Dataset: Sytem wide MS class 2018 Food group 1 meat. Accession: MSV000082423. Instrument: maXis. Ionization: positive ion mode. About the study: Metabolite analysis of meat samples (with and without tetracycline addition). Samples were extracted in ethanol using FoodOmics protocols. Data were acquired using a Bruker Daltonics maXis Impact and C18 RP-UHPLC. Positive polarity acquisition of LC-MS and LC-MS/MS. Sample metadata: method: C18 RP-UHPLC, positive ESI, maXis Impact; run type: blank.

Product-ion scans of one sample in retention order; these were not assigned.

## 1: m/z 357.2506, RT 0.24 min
mz, Int.
70.068, 0.04
84.082, 0.13
90.977, 0.10
124.077, 0.22
142.086, 0.12
152.070, 0.10
164.921, 0.06
168.089, 0.09
170.079, 0.04
173.131, 0.05
179.117, 0.06
207.111, 0.07
220.933, 0.10
229.154, 0.22
242.151, 0.15
298.181, 0.05
357.250, 1.00

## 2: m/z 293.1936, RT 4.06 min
mz, Int.
72.082, 0.17
138.128, 0.04
157.054, 0.05
171.069, 0.05
175.064, 0.07
189.080, 0.08
193.074, 0.08
193.123, 0.08
194.084, 0.16
202.128, 0.09
207.089, 0.10
211.128, 0.04
212.096, 0.48
213.099, 0.04
220.134, 0.03
230.107, 1.00
231.109, 0.09
239.105, 0.05
248.117, 0.78
249.121, 0.06
257.117, 0.14

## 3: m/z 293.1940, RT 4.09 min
mz, Int.
72.082, 0.19
138.128, 0.03
157.054, 0.05
171.069, 0.04
175.064, 0.07
189.080, 0.07
193.074, 0.07
193.123, 0.07
194.085, 0.12
202.127, 0.08
207.091, 0.07
212.096, 0.42
213.099, 0.04
230.106, 1.00
231.109, 0.10
239.107, 0.05
248.117, 0.67
249.120, 0.07
257.118, 0.12

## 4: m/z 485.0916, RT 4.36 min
mz, Int.
102.092, 0.07
108.043, 0.05
123.120, 0.05
156.011, 0.17
156.077, 0.24
218.024, 0.04
245.102, 0.10
311.081, 0.55
312.082, 0.12
313.079, 0.06
324.074, 0.03
330.052, 0.04
349.031, 0.07
352.019, 0.04
367.040, 0.26
368.037, 0.03
369.017, 0.05
370.028, 0.07
371.033, 0.05
385.049, 1.00
386.053, 0.17
387.045, 0.08
389.043, 0.03

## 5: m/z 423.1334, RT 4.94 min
mz, Int.
92.051, 0.05
108.045, 0.38
156.011, 0.58
168.077, 0.67
169.081, 0.08
186.064, 0.07
200.083, 0.06
208.109, 0.22
225.077, 0.05
229.073, 0.07
242.090, 0.05
243.090, 0.18
244.097, 0.20
248.032, 0.10
250.113, 0.05
257.105, 0.12
258.113, 0.05
259.120, 1.00
260.123, 0.16
268.127, 0.25
305.071, 0.62
306.075, 0.07
307.065, 0.06
311.083, 0.05
323.089, 0.07

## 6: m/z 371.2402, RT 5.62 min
mz, Int.
288.483, 0.07
297.489, 0.09
307.492, 0.06
329.189, 0.13
371.242, 1.00

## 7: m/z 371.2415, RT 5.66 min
mz, Int.
247.929, 0.05
329.189, 0.13
330.197, 0.05
371.242, 1.00

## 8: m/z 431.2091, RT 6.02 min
mz, Int.
105.068, 0.06
133.064, 1.00
134.069, 0.16
429.282, 0.25

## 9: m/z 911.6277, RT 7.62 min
mz, Int.
911.627, 1.00

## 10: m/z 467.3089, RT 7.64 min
mz, Int.
464.303, 0.09
467.309, 1.00

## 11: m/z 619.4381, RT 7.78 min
mz, Int.
247.930, 0.03
267.940, 0.03
287.946, 0.03
289.944, 0.06
291.940, 0.06
311.948, 0.04
331.953, 0.12
333.950, 0.04
351.958, 0.06
352.943, 0.03
353.954, 0.06
373.967, 0.04
391.980, 0.03
393.970, 0.13
395.970, 0.06
413.978, 0.12
415.969, 0.12
416.952, 0.03
455.988, 0.15
457.982, 0.06
475.992, 0.19
477.990, 0.37
478.982, 0.05
540.006, 0.91
541.007, 0.06
558.017, 0.34
559.022, 0.04
619.438, 1.00

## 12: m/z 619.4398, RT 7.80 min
mz, Int.
125.990, 0.03
269.936, 0.04
289.943, 0.07
290.927, 0.03
309.948, 0.03
311.949, 0.03
331.954, 0.08
351.960, 0.07
352.939, 0.03
353.956, 0.04
371.968, 0.03
373.966, 0.03
391.974, 0.03
393.969, 0.14
395.967, 0.04
411.985, 0.03
413.979, 0.10
415.972, 0.09
455.986, 0.13
457.979, 0.06
475.992, 0.15
477.990, 0.32
478.984, 0.03
540.006, 0.83
541.007, 0.06
558.018, 0.25
559.025, 0.03
619.440, 1.00
